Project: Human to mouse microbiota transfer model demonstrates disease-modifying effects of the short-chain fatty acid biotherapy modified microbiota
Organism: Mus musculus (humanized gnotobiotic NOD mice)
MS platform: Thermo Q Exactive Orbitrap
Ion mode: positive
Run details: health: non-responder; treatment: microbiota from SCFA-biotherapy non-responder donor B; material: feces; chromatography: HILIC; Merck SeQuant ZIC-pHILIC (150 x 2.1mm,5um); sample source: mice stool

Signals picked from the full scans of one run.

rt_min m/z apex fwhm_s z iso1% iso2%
17.04 319.235 2.6e6 15 - - -
17.04 190.119 1.8e6 13 - - -
17.06 395.073 3.0e6 17 - - -
17.06 204.135 1.9e6 14 - - -
17.06 342.147 1.9e6 17 - - -
17.06 227.114 1.8e6 18 - - -
17.06 323.156 1.6e6 13 - - -
17.06 389.192 1.3e6 19 - - -
17.07 379.100 2.7e6 17 - - -
17.07 530.251 1.2e6 16 - - -
17.09 265.130 5.2e6 24 - - -
17.09 347.167 4.2e6 14 - - -
17.09 675.270 2.8e6 13 - - -
17.09 449.240 2.4e6 26 - - -
17.09 362.169 1.8e6 27 - - -
17.09 233.150 1.7e6 15 - - -
17.09 659.295 1.6e6 10 - - -
17.09 563.230 1.4e6 31 - - -
17.09 516.205 1.3e6 20 - - -
17.09 717.468 1.2e6 56 1 60 -
17.10 399.225 4.6e6 15 1 22 -
17.10 287.143 1.4e6 15 - - -
17.12 345.165 2.2e6 15 - - -
17.13 327.148 3.5e6 19 - - -
17.15 684.256 3.3e6 32 1 38 -
17.15 363.151 2.7e6 15 - - -
17.16 319.224 2.7e6 7 - - -
17.16 279.156 2.5e6 39 - - -
17.16 319.111 2.3e6 9 - - -
17.16 816.299 1.4e6 30 - - -
17.16 369.178 1.4e6 23 - - -
17.16 490.181 1.3e6 22 - - -
17.16 273.157 1.2e6 21 - - -
17.19 293.171 4.2e6 15 - - -
17.21 491.238 1.6e6 15 - - -
17.22 255.171 4.5e6 58 - - -
17.22 272.136 4.3e6 13 - - -
17.22 335.157 3.2e6 15 1 16 -
17.24 391.183 2.4e6 17 - - -
17.24 216.614 1.5e6 15 - - -
17.24 306.082 1.2e6 8 - - -
17.27 222.109 2.5e6 14 - - -
17.27 242.187 1.7e6 86 - - -
17.27 209.140 1.4e6 13 - - -
17.29 387.162 1.5e6 18 - - -
17.29 352.115 1.4e6 15 - - -
17.30 453.206 3.4e6 39 - - -
17.30 405.197 1.2e6 15 - - -
17.30 435.227 1.2e6 16 - - -
17.32 344.157 3.2e6 17 - - -
17.33 146.154 4.1e6 26 1 11 -
17.35 846.309 2.1e6 28 1 44 -
17.35 347.123 1.8e6 15 1 22 -
17.36 277.176 2.6e6 39 1 20 -
17.36 176.129 1.2e6 22 - - -
17.38 425.214 3.1e6 19 - - -
17.38 365.167 2.8e6 19 1 18 -
17.39 178.108 1.8e6 42 - - -
17.39 326.145 1.3e6 29 - - -
17.41 508.230 1.2e6 27 1 32 -
17.45 400.208 3.3e6 17 1 20 -
17.47 413.123 1.5e6 16 1 24 -
17.47 198.113 1.2e6 43 - - -
17.49 329.157 3.0e6 15 1 17 -
17.49 422.170 2.9e6 25 1 22 -
17.53 160.097 4.1e6 44 - - -
17.53 346.177 2.4e6 68 - - -
17.53 299.173 1.9e6 27 - - -
17.55 383.124 4.1e6 16 - - -
17.58 270.073 1.4e6 10 - - -
17.58 405.219 1.3e6 20 - - -
17.58 173.165 1.1e6 26 - - -
17.63 277.104 1.7e6 16 - - -
17.64 291.156 5.5e6 33 - - -
17.64 390.200 3.3e6 22 - - -
17.64 359.218 1.6e6 46 1 18 -
17.67 267.157 1.9e6 21 - - -
17.67 322.181 1.7e6 13 - - -
17.69 227.101 1.5e6 14 - - -
17.70 238.039 3.2e6 14 1 8 -
17.70 243.075 2.2e6 13 - - -
17.72 438.209 1.2e6 21 - - -
17.72 325.161 1.1e6 37 - - -
17.73 335.157 3.0e6 20 1 18 -
17.75 235.129 5.5e6 15 1 12 -
17.75 424.192 1.8e6 18 - - -
17.75 392.181 1.1e6 43 - - -
17.77 138.103 2.8e6 30 - - -
17.80 395.202 1.1e6 22 - - -
17.81 471.220 1.4e6 39 - - -
17.81 405.175 1.1e6 16 - - -
17.84 456.221 5.1e6 22 1 23 -
17.84 391.183 2.5e6 21 - - -
17.86 228.614 1.5e6 22 - - -
17.86 379.183 1.5e6 20 - - -
17.87 269.142 3.9e6 22 1 13 -
17.89 248.077 2.7e6 16 - - -
17.89 262.140 1.2e6 15 - - -
17.89 260.137 1.2e6 17 - - -
17.91 307.162 2.4e6 12 - - -
